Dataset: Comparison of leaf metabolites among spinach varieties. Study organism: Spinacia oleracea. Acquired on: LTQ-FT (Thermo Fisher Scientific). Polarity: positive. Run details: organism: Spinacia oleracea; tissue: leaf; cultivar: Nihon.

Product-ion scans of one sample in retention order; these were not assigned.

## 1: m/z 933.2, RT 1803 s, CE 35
n	m/z	I %
1	560.1	6
2	705.6	7
3	754.1	7
4	766.9	16
5	777.2	6
6	789.4	10
7	793.8	7
8	799.7	8
9	800.5	8
10	828.2	10
11	828.9	10
12	837.4	13
13	838.0	11
14	838.7	9
15	861.0	65
16	861.7	47
17	862.4	14
18	866.2	18
19	880.1	9
20	884.9	7
21	892.8	9
22	893.8	6
23	896.8	17
24	899.2	100
25	900.3	9
26	901.5	6
27	909.1	8
28	918.5	11

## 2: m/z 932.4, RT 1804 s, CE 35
n	m/z	I %
1	337.1	10
2	412.4	14
3	470.8	33
4	575.3	15
5	593.1	10
6	625.2	13
7	731.6	14
8	732.3	12
9	765.7	18
10	799.9	22
11	837.2	41
12	842.5	35
13	853.4	13
14	860.9	46
15	865.9	18
16	874.5	12
17	876.5	54
18	879.8	19
19	881.8	15
20	888.8	14
21	898.8	100
22	900.3	68
23	902.1	11
24	914.6	12

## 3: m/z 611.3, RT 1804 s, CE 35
n	m/z	I %
1	174.3	3
2	192.2	3
3	195.2	12
4	196.2	9
5	197.2	5
6	236.2	8
7	237.2	6
8	365.3	5
9	366.2	9
10	367.2	11
11	368.3	7
12	369.2	8
13	370.2	12
14	397.2	38
15	398.2	74
16	399.2	88
17	415.2	3
18	435.5	3
19	436.2	7
20	437.2	14
21	438.2	11
22	448.4	28
23	449.2	67
24	450.2	100
25	578.3	7
26	579.3	45
27	593.2	6
28	594.2	4

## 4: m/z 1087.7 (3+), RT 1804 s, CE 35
n	m/z	I %
1	799.4	13
2	813.3	8
3	827.8	8
4	831.1	5
5	837.4	12
6	861.0	10
7	887.5	6
8	889.0	7
9	898.5	21
10	899.1	12
11	918.2	10
12	980.2	7
13	1002.4	6
14	1021.6	8
15	1049.5	7
16	1107.0	5
17	1122.3	6
18	1195.5	13
19	1237.0	5
20	1257.3	36
21	1258.2	6
22	1276.2	100
23	1277.1	15
24	1290.7	5
25	1314.0	28
26	1337.5	21
27	1375.5	15
28	1408.4	7

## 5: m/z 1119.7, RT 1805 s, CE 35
n	m/z	I %
1	560.3	7
2	972.1	10
3	1075.4	100
4	1087.6	13
5	1102.0	7

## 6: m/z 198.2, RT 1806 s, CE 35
n	m/z	I %
1	69.3	53
2	72.3	18
3	79.2	23
4	81.3	48
5	83.2	100
6	93.3	38
7	95.3	63
8	97.2	85
9	100.2	32
10	107.3	48
11	111.2	46
12	114.3	29
13	121.3	62
14	125.3	21
15	128.2	32
16	153.1	3
17	154.2	3
18	157.1	5
19	163.3	19
20	168.2	3
21	170.1	3
22	180.2	38
23	181.2	15

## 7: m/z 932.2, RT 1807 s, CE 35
n	m/z	I %
1	688.8	23
2	738.2	14
3	742.5	31
4	757.8	27
5	785.4	15
6	799.5	23
7	800.4	18
8	807.0	25
9	837.3	74
10	860.6	32
11	861.6	75
12	865.9	58
13	898.7	100
14	899.5	26
15	909.0	19
16	912.4	20

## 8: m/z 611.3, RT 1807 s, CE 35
n	m/z	I %
1	174.2	3
2	175.2	2
3	195.2	15
4	196.2	8
5	197.3	4
6	224.3	3
7	236.1	5
8	237.2	5
9	338.2	2
10	365.2	7
11	366.3	9
12	367.3	10
13	368.2	4
14	369.2	8
15	370.3	8
16	397.2	36
17	398.3	71
18	399.3	81
19	436.3	7
20	437.3	9
21	438.2	12
22	448.3	21
23	449.2	72
24	450.2	100
25	578.4	7
26	579.3	38
27	593.3	7
28	594.2	3

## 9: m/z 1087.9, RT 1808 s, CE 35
n	m/z	I %
1	560.0	25
2	746.4	19
3	753.8	12
4	794.8	20
5	805.0	17
6	817.8	19
7	837.4	21
8	844.8	13
9	861.1	48
10	862.0	26
11	869.7	17
12	878.7	14
13	885.2	22
14	889.8	18
15	898.7	100
16	899.5	20
17	916.5	12
18	917.8	48
19	991.5	14
20	1003.7	17
21	1009.5	13
22	1021.8	32
23	1022.4	13
24	1028.8	17
25	1029.8	14
26	1056.5	20
27	1067.7	22
28	1071.4	34

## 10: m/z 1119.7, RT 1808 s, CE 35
n	m/z	I %
1	582.3	61
2	712.6	63
3	876.5	100
4	883.7	17
5	889.4	17

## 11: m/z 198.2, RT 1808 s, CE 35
n	m/z	I %
1	69.3	46
2	71.3	16
3	79.3	20
4	81.3	39
5	83.3	83
6	86.3	21
7	93.3	47
8	95.3	54
9	97.2	100
10	100.3	37
11	107.3	64
12	111.3	31
13	114.2	36
14	121.2	70
15	125.3	15
16	128.2	27
17	137.2	3
18	139.4	17
19	152.1	1
20	163.2	9
21	168.1	2
22	170.2	3
23	180.2	35
24	181.2	7
25	185.9	5
26	189.2	7
27	189.9	3

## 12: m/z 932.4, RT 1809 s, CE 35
n	m/z	I %
1	490.3	21
2	570.8	24
3	608.2	29
4	672.2	21
5	705.2	22
6	756.8	47
7	793.3	26
8	801.7	19
9	804.9	32
10	832.7	46
11	847.5	27
12	861.5	43
13	879.5	45
14	898.5	100
15	899.5	34
16	909.3	34
17	911.7	43
18	915.2	60

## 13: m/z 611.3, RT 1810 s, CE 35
n	m/z	I %
1	195.1	10
2	196.2	11
3	197.3	5
4	236.2	4
5	237.3	5
6	337.3	3
7	365.3	7
8	366.4	8
9	367.2	8
10	368.2	6
11	369.3	8
12	370.2	11
13	382.2	2
14	397.2	30
15	398.2	70
16	399.2	81
17	435.2	3
18	436.2	8
19	437.1	10
20	438.1	11
21	448.2	24
22	449.2	69
23	450.3	100
24	578.0	6
25	579.3	41
26	582.3	2
27	593.2	4
28	594.2	5

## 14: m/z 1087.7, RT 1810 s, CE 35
n	m/z	I %
1	471.2	18
2	489.1	14
3	560.2	18
4	686.8	23
5	714.2	19
6	747.6	33
7	766.3	30
8	779.7	21
9	784.5	20
10	799.4	23
11	826.4	13
12	827.6	15
13	828.2	45
14	830.4	17
15	831.5	16
16	836.0	14
17	837.4	52
18	860.8	49
19	879.5	26
20	898.6	100
21	917.3	49
22	979.7	15
23	995.5	33
24	1011.2	13
25	1021.8	44
26	1028.7	26
27	1040.3	17
28	1046.9	20

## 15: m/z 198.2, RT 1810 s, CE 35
n	m/z	I %
1	67.4	14
2	69.3	35
3	72.3	20
4	79.3	19
5	81.2	40
6	83.3	84
7	93.3	40
8	95.2	38
9	97.1	100
10	99.0	3
11	100.3	33
12	107.3	58
13	111.2	29
14	113.1	2
15	114.2	26
16	121.2	49
17	125.3	13
18	128.3	26
19	142.1	7
20	152.0	6
21	153.1	6
22	157.1	2
23	163.2	18
24	170.1	3
25	180.2	34
26	181.3	16
27	189.1	7
28	197.8	4

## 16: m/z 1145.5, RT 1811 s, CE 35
n	m/z	I %
1	771.3	41
2	957.2	89
3	1123.9	100

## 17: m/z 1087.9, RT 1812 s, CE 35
n	m/z	I %
1	766.5	24
2	771.6	24
3	790.0	34
4	793.8	21
5	794.9	48
6	799.4	36
7	827.8	35
8	841.2	22
9	846.5	43
10	861.2	89
11	865.4	24
12	875.5	28
13	898.6	100
14	899.3	66
15	918.0	79
16	964.9	28
17	979.8	29
18	986.2	24
19	991.3	30
20	993.7	22
21	995.9	22
22	1032.2	33
23	1071.3	31

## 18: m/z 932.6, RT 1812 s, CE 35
n	m/z	I %
1	559.9	23
2	628.6	12
3	715.9	13
4	732.2	11
5	747.6	27
6	757.0	22
7	799.6	19
8	809.2	12
9	827.8	18
10	836.8	20
11	838.0	27
12	855.4	36
13	860.3	28
14	861.4	73
15	865.7	26
16	878.7	14
17	885.0	15
18	889.6	19
19	890.7	15
20	892.4	20
21	893.9	9
22	896.9	19
23	898.6	100
24	899.5	54
25	904.1	9
26	906.0	14
27	912.5	10
28	917.8	34

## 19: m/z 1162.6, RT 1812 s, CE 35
n	m/z	I %
1	941.5	89
2	1000.6	54
3	1045.4	77
4	1144.5	100

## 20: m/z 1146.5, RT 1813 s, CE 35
n	m/z	I %
1	708.1	91
2	1019.9	100
3	1082.7	40

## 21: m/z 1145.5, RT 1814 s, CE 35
n	m/z	I %
1	919.8	50
2	969.4	100

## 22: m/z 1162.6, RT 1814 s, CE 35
n	m/z	I %
1	352.4	68
2	783.9	34
3	1042.0	100
4	1133.7	94

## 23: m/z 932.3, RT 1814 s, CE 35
n	m/z	I %
1	634.5	14
2	677.0	20
3	733.5	29
4	766.3	14
5	794.5	12
6	799.5	68
7	827.6	13
8	837.6	62
9	851.1	21
10	861.0	88
11	861.9	39
12	872.8	26
13	876.5	16
14	880.0	54
15	896.8	21
16	898.5	90
17	899.4	100

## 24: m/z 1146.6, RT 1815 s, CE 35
n	m/z	I %
1	574.9	100
2	808.5	37
3	970.7	23
4	1061.3	35

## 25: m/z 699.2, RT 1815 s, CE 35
n	m/z	I %
1	260.1	10
2	271.0	2
3	286.2	1
4	289.0	2
5	297.1	2
6	299.0	3
7	314.1	4
8	317.1	2
9	331.1	8
10	332.2	4
11	335.0	2
12	347.1	100
13	353.0	12

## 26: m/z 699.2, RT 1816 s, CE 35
n	m/z	I %
1	260.0	9
2	261.1	1
3	271.2	2
4	289.1	2
5	291.1	1
6	297.2	2
7	299.1	3
8	314.2	5
9	317.1	2
10	331.0	7
11	332.1	3
12	335.1	3
13	347.1	100
14	353.0	10

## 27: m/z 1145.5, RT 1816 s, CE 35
n	m/z	I %
1	890.6	83
2	1082.2	51
3	1087.0	100
4	1114.9	62
5	1127.2	75

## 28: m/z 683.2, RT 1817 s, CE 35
n	m/z	I %
1	269.1	2
2	323.1	7
3	328.2	3
4	331.1	2
5	345.1	2
6	346.1	3
7	361.1	100

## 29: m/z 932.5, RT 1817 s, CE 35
n	m/z	I %
1	355.3	10
2	455.3	9
3	462.0	11
4	705.4	8
5	738.2	17
6	799.3	23
7	813.5	22
8	819.0	9
9	837.4	14
10	861.1	47
11	879.9	25
12	882.4	8
13	892.7	20
14	896.6	18
15	898.5	100
16	899.2	63
17	917.4	9

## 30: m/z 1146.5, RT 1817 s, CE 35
n	m/z	I %
1	536.2	45
2	966.8	36
3	1028.6	24
4	1090.0	61
5	1102.5	82
6	1128.3	100

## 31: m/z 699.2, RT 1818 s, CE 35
n	m/z	I %
1	260.1	10
2	271.1	2
3	273.1	1
4	286.2	1
5	289.2	2
6	291.1	2
7	297.1	1
8	299.2	3
9	314.0	6
10	317.1	1
11	331.1	7
12	332.1	4
13	334.9	2
14	347.1	100
15	353.1	12

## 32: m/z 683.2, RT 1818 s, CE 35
n	m/z	I %
1	230.1	1
2	241.1	1
3	269.1	2
4	323.0	6
5	328.1	3
6	331.1	3
7	345.1	2
8	346.1	3
9	361.1	100

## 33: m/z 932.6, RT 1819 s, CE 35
n	m/z	I %
1	314.3	13
2	489.7	24
3	652.1	17
4	705.2	23
5	714.5	22
6	717.6	14
7	727.8	30
8	766.8	42
9	770.4	15
10	794.3	29
11	799.5	16
12	800.3	63
13	814.3	33
14	827.3	25
15	832.5	15
16	837.6	30
17	852.9	13
18	859.9	38
19	861.2	80
20	862.0	15
21	866.6	21
22	885.2	16
23	886.6	19
24	896.4	17
25	898.0	49
26	898.7	95
27	899.3	100
28	908.3	17

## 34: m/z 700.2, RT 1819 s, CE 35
n	m/z	I %
1	214.7	2
2	260.0	8
3	261.1	9
4	271.3	2
5	272.1	1
6	273.3	2
7	286.1	2
8	287.2	2
9	289.1	2
10	290.1	1
11	297.3	1
12	298.1	2
13	299.1	1
14	300.3	2
15	314.1	5
16	315.1	5
17	317.1	1
18	318.2	2
19	331.0	7
20	332.1	8
21	333.1	2
22	335.0	1
23	336.0	2
24	347.2	100
25	348.2	96
26	353.0	8
27	354.1	9

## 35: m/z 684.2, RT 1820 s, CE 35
n	m/z	I %
1	230.1	2
2	231.2	2
3	261.2	2
4	262.2	1
5	270.2	2
6	301.3	1
7	304.2	2
8	323.1	7
9	324.1	5
10	329.2	4
11	331.0	2
12	332.1	1
13	345.1	2
14	346.3	3
15	347.1	2
16	361.1	83
17	362.1	100

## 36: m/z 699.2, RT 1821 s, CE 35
n	m/z	I %
1	260.1	9
2	271.2	1
3	286.1	1
4	289.1	2
5	291.2	1
6	297.0	2
7	299.1	3
8	314.1	5
9	317.2	2
10	331.0	7
11	332.1	4
12	334.9	3
13	347.1	100
14	352.9	10

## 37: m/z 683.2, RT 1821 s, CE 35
n	m/z	I %
1	230.2	1
2	269.1	3
3	323.1	7
4	328.1	2
5	331.2	3
6	345.1	2
7	346.1	3
8	361.1	100

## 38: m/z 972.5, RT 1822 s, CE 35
n	m/z	I %
1	393.4	6
2	436.4	5
3	439.3	100
4	533.0	8
5	542.9	15
6	578.8	7
7	601.2	17
8	639.1	5
9	653.5	39
10	694.6	29
11	792.3	11
12	926.4	19

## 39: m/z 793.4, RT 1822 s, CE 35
n	m/z	I %
1	280.1	24
2	362.7	7
3	414.2	9
4	435.3	14
5	436.2	5
6	449.4	9
7	516.5	4
8	533.2	11
9	578.3	5
10	597.5	20
11	600.0	9
12	607.2	26
13	647.5	24
14	703.5	7
15	730.0	6
16	744.2	11
17	746.8	19
18	750.9	82
19	752.8	14
20	761.4	7
21	764.5	18
22	774.5	100

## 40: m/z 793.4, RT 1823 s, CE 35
n	m/z	I %
1	289.0	24
2	301.5	20
3	320.3	29
4	361.0	43
5	378.4	28
6	382.6	19
7	427.2	20
8	456.4	32
9	470.5	27
10	503.5	20
11	516.3	21
12	548.7	25
13	598.2	24
14	617.0	21
15	673.5	31
16	691.3	42
17	705.4	23
18	718.9	20
19	728.3	33
20	731.5	17
21	746.9	25
22	749.0	17
23	761.2	31
24	767.7	49
25	772.3	100
26	775.2	30
27	776.0	46
28	779.7	89

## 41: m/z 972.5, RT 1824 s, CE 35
n	m/z	I %
1	389.0	5
2	392.7	2
3	439.2	100
4	548.2	13
5	694.4	8
6	710.6	5
7	746.9	3
8	810.2	11
9	868.2	6
10	894.6	10
11	914.4	7
12	918.5	6
13	953.7	14

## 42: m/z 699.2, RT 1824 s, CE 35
n	m/z	I %
1	260.1	6
2	286.1	1
3	289.1	1
4	291.2	1
5	297.2	1
6	299.1	1
7	314.0	6
8	317.1	2
9	331.0	8
10	332.1	4
11	335.1	2
12	347.1	100
13	353.0	8

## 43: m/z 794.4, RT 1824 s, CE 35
n	m/z	I %
1	289.1	15
2	342.1	19
3	359.7	16
4	396.6	48
5	473.1	17
6	474.0	20
7	514.4	27
8	518.2	62
9	553.7	44
10	611.2	35
11	618.1	26
12	620.0	44
13	632.2	15
14	653.2	100
15	653.8	37
16	679.8	19
17	684.1	29
18	689.8	43
19	699.7	32
20	701.4	40
21	719.0	35
22	721.0	26
23	727.1	86
24	728.3	24
25	747.0	42
26	766.2	52
27	774.5	76
28	776.3	34

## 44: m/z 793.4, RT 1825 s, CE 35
n	m/z	I %
1	347.3	21
2	370.8	8
3	396.4	44
4	420.0	8
5	449.9	9
6	473.3	5
7	495.4	17
8	548.9	7
9	553.4	36
10	560.2	7
11	570.2	9
12	607.4	22
13	626.5	20
14	631.4	6
15	663.5	6
16	680.3	47
17	717.1	4
18	726.0	38
19	738.9	7
20	749.5	8
21	750.4	100
22	751.4	18
23	757.3	9
24	772.1	5
25	775.4	23
26	776.3	4
27	780.0	8
28	782.2	5

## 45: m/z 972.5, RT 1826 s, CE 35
n	m/z	I %
1	393.4	25
2	421.3	4
3	438.8	56
4	439.5	100
5	594.4	4
6	713.3	7
7	732.8	27
8	760.0	12
9	761.1	9
10	803.8	9
11	810.1	13
12	858.2	24

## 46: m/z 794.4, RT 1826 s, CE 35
n	m/z	I %
1	263.9	3
2	289.1	5
3	305.4	7
4	358.3	16
5	362.2	3
6	440.1	11
7	474.5	3
8	505.4	7
9	575.2	6
10	625.6	6
11	637.2	8
12	637.8	28
13	643.2	9
14	673.1	29
15	713.7	4
16	719.7	12
17	724.5	15
18	728.3	66
19	736.4	33
20	751.1	15
21	758.5	21
22	763.5	18
23	774.5	100
24	776.5	27
25	777.3	5

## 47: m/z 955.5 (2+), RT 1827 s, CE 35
n	m/z	I %
1	869.1	32
2	937.0	55
3	1078.5	100

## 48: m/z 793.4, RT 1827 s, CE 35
n	m/z	I %
1	245.0	5
2	269.1	15
3	288.2	12
4	298.2	8
5	335.4	7
6	357.6	20
7	439.2	5
8	440.5	4
9	536.8	6
10	599.4	11
11	602.7	47
12	625.6	5
13	662.4	11
14	677.1	61
15	680.6	8
16	697.9	10
17	717.1	23
18	730.2	34
19	747.4	8
20	753.6	100
21	758.4	5
22	760.9	9
23	769.3	16
24	772.3	33
25	773.0	32
26	774.7	81
27	775.4	53
28	777.0	14

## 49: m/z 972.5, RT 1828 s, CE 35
n	m/z	I %
1	393.3	7
2	405.2	2
3	439.3	100
4	629.5	3
5	774.7	3
6	792.9	3
7	809.2	2
8	810.3	15
9	882.8	7
10	914.8	12
11	928.7	7
12	941.6	1
13	954.0	5
14	955.4	3

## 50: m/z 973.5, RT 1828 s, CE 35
n	m/z	I %
1	349.3	10
2	366.1	11
3	394.0	16
4	439.4	100
5	440.3	47
6	557.5	10
7	671.0	12
8	672.5	31
9	756.6	37
10	776.4	4
11	811.3	18
12	856.1	27
13	857.4	25

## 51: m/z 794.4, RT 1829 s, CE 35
n	m/z	I %
1	288.0	6
2	289.3	6
3	349.5	6
4	360.1	4
5	396.3	21
6	437.4	15
7	445.5	17
8	480.9	100
9	533.9	29
10	552.5	5
11	585.0	23
12	609.4	10
13	614.3	6
14	678.3	11
15	687.8	13
16	709.6	7
17	712.4	9
18	720.7	41
19	740.5	17
20	744.3	17
21	745.1	14
22	747.4	28
23	751.0	24
24	753.8	53
25	754.9	7
26	757.7	16
27	774.8	56
28	776.1	13
